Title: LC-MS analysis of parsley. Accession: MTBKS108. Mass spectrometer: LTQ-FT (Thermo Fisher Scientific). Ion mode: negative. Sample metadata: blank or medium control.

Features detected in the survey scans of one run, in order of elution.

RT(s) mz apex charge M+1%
5979 697.4891 9.7e2 - -
5979 422.7982 9.2e2 - -
5979 743.4658 8.4e2 - -
5982 552.5126 4.0e3 - -
5982 690.6376 3.9e3 - -
5982 1104.9952 3.0e3 - -
5982 1004.5489 2.4e3 - -
5982 752.5693 1.1e3 - -
5982 516.7309 9.8e2 - -
5982 381.3379 9.7e2 - -
5982 426.2267 9.1e2 - -
5982 623.4530 8.8e2 - -
5982 474.2858 8.5e2 - -
5984 736.6771 4.0e3 - -
5984 442.0151 2.8e3 - -
5984 381.0494 1.9e3 - -
5984 315.2546 1.2e3 - -
5984 353.2700 9.4e2 - -
5984 802.5601 9.2e2 - -
5984 527.1992 8.5e2 - -
5984 553.4472 8.0e2 - -
5987 635.5624 1.3e3 - -
5987 537.4530 1.0e3 - -
5987 655.4794 9.5e2 - -
5987 495.4064 8.0e2 - -
5990 381.0295 1.3e3 - -
5990 567.3909 1.2e3 - -
5990 607.5683 9.7e2 - -
5993 552.4969 4.0e3 - -
5993 502.2713 2.5e3 - -
5993 381.0383 2.4e3 - -
5993 334.8523 2.0e3 - -
5993 717.5864 1.1e3 - -
5993 471.3696 9.6e2 - -
5993 481.9971 8.6e2 - -
5993 341.2335 8.2e2 - -
5993 315.1453 8.0e2 - -
5996 690.6283 3.7e3 - -
5996 1381.1967 3.5e3 - -
5996 356.4597 1.7e3 - -
5996 315.7186 1.4e3 - -
5996 592.5756 1.2e3 - -
6001 480.4301 4.3e3 - -
6001 690.6136 3.7e3 - -
6001 367.2857 1.3e3 - -
6001 401.1825 9.3e2 - -
6004 454.3623 1.5e3 - -
6004 465.4320 1.4e3 - -
6004 665.6094 1.1e3 - -
6006 395.3171 3.5e3 - -
6006 441.3590 2.7e3 - -
6009 552.5243 4.1e3 - -
6009 409.2950 3.9e3 - -
6009 481.1374 3.2e3 - -
6009 639.4486 2.1e3 - -
6009 334.8698 1.8e3 - -
6009 595.4219 1.6e3 - -
6009 555.3543 1.6e3 - -
6009 667.4789 1.5e3 - -
6009 423.3484 1.4e3 - -
6009 431.2291 1.3e3 - -
6009 621.5469 1.2e3 - -
6011 334.8654 3.7e3 - -
6011 381.0520 3.6e3 - -
6011 413.3276 3.4e3 - -
6011 591.5726 3.3e3 - -
6011 497.3849 2.7e3 - -
6011 751.7778 2.4e3 - -
6011 502.2956 2.2e3 - -
6011 315.7275 2.1e3 - -
6011 548.1939 1.9e3 - -
6011 553.3753 1.8e3 - -
6011 1008.9530 1.6e3 - -
6011 706.4537 1.5e3 - -
6011 545.2091 1.4e3 - -
6011 671.4747 1.4e3 - -
6011 609.4374 1.4e3 - -
6011 492.9708 1.3e3 - -
6014 454.2734 3.3e3 - -
6014 441.3226 2.3e3 - -
6014 683.4644 2.1e3 - -
6014 611.4172 1.7e3 - -
6014 541.2514 1.7e3 - -
6014 329.1608 1.4e3 - -
6016 373.1873 2.5e3 - -
6016 1081.7676 2.3e3 - -
6016 561.2917 2.0e3 - -
6016 826.9565 1.9e3 - -
6016 513.3803 1.6e3 - -
6020 526.1744 3.8e3 - -
6020 481.3539 2.9e3 - -
6020 576.9729 2.6e3 - -
6020 649.9717 2.4e3 - -
6020 430.2161 2.2e3 - -
6020 383.2806 2.2e3 - -
6020 562.5163 2.2e3 - -
6020 483.3332 2.1e3 - -
6020 427.3070 1.8e3 - -
6020 495.3695 1.7e3 - -
6020 315.1451 1.6e3 - -
